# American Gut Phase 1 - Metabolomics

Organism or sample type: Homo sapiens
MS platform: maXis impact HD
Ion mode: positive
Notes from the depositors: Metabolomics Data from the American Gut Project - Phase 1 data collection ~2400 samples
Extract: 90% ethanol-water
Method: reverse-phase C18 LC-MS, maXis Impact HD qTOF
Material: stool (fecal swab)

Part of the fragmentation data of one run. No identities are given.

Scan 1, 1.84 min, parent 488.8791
192.055 45
193.060 187
235.071 999
236.078 162
428.860 41

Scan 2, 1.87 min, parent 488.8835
193.061 174
194.050 125
235.071 999
236.073 113
237.077 53
313.216 42
339.286 46

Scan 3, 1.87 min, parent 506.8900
148.058 55
184.061 57
193.063 319
217.065 57
234.060 71
235.070 999
236.079 89
302.919 69
361.973 79
488.874 150

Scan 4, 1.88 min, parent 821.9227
374.982 344
449.018 209
500.877 259
528.874 159
560.904 180
602.905 158
656.787 226
730.822 231
803.876 999
804.883 205

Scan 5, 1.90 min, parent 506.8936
193.058 138
235.072 999
236.070 118
248.084 46
251.072 49
338.685 57
393.466 52
411.084 53
429.733 48
488.883 109

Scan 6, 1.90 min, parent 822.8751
374.983 429
449.019 409
500.880 278
560.897 251
602.917 217
640.803 134
652.961 142
730.831 181
803.877 999
804.879 293

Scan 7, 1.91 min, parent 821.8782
374.981 366
500.876 165
528.879 223
560.903 131
602.916 168
652.965 133
656.784 142
803.875 955
804.874 220
821.887 999

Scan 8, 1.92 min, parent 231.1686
86.096 310
114.091 59
128.108 106
129.104 57
152.071 54
168.136 80
186.165 67
213.117 129
213.141 59
231.171 999

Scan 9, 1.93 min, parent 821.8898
374.980 342
413.810 163
449.019 419
500.878 340
560.900 287
602.904 178
626.771 172
803.884 999
804.884 298
821.894 609

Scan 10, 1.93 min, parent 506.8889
193.061 119
235.071 999
236.073 199
251.054 42
488.885 83
489.881 57

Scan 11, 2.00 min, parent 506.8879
193.061 157
235.071 999
236.071 189
361.986 53
368.139 47
439.424 69
488.876 81

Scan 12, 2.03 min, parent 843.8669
323.118 69
528.873 110
602.911 127
622.026 143
765.328 71
804.870 67
821.887 81
825.820 63
841.349 100
843.864 999

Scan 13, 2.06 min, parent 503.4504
193.059 158
194.047 44
235.071 999
236.077 98
361.973 51
430.420 54
439.428 143
439.930 103
488.877 88
503.448 49

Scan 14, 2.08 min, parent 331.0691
116.069 772
139.004 100
141.020 132
167.000 189
185.012 614
187.107 105
203.022 666
221.033 618
231.096 186
331.071 999

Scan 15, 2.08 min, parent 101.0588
83.046 108
101.059 999

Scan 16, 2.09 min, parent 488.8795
193.060 145
235.071 999
236.074 139

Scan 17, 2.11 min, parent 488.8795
193.060 170
235.071 999
236.075 187

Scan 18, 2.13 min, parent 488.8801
193.060 155
235.071 999
236.074 125

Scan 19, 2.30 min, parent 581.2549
126.057 55
302.123 999
303.102 92
303.120 139
304.129 58
359.146 58
505.218 73
578.232 110
579.265 61
581.256 82

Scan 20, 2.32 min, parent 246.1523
84.079 64
86.097 144
128.106 391
129.111 83
145.133 125
168.101 94
183.091 70
185.129 184
227.139 999
228.140 109

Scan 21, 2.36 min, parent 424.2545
137.096 51
154.123 130
172.133 999
173.135 109
187.179 103

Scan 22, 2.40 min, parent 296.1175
136.060 45
147.066 55
174.077 340
175.082 43
191.090 303
218.104 122
262.131 793
263.129 85
294.127 73
296.117 999

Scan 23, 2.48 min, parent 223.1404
110.072 72
112.072 74
120.085 59
132.048 100
148.077 63
149.075 63
158.081 61
180.920 58
213.135 61
223.143 999

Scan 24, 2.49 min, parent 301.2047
89.059 228
133.085 241
177.111 137
283.175 999
284.178 127

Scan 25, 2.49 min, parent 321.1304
116.071 37
164.074 71
182.081 125
261.124 54
319.137 917
319.184 50
321.131 999

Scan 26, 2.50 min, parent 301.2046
89.059 252
133.085 267
177.112 133
283.175 999
284.178 135

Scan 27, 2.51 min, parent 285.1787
89.059 999
90.062 173
133.084 511
134.089 198
135.093 61
177.112 207
178.114 182
239.154 70
283.128 53
283.175 432

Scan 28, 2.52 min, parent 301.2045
89.059 195
133.085 213
177.111 137
283.175 999
284.179 108

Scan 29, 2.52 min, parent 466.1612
117.065 91
169.097 89
174.071 95
190.101 95
209.036 89
213.118 124
284.111 91
463.241 102
464.245 130
466.166 999

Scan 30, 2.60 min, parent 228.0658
83.073 88
112.048 123
113.109 88
113.964 90
116.071 135
136.098 72
211.148 83
215.116 83
226.096 79
228.068 999
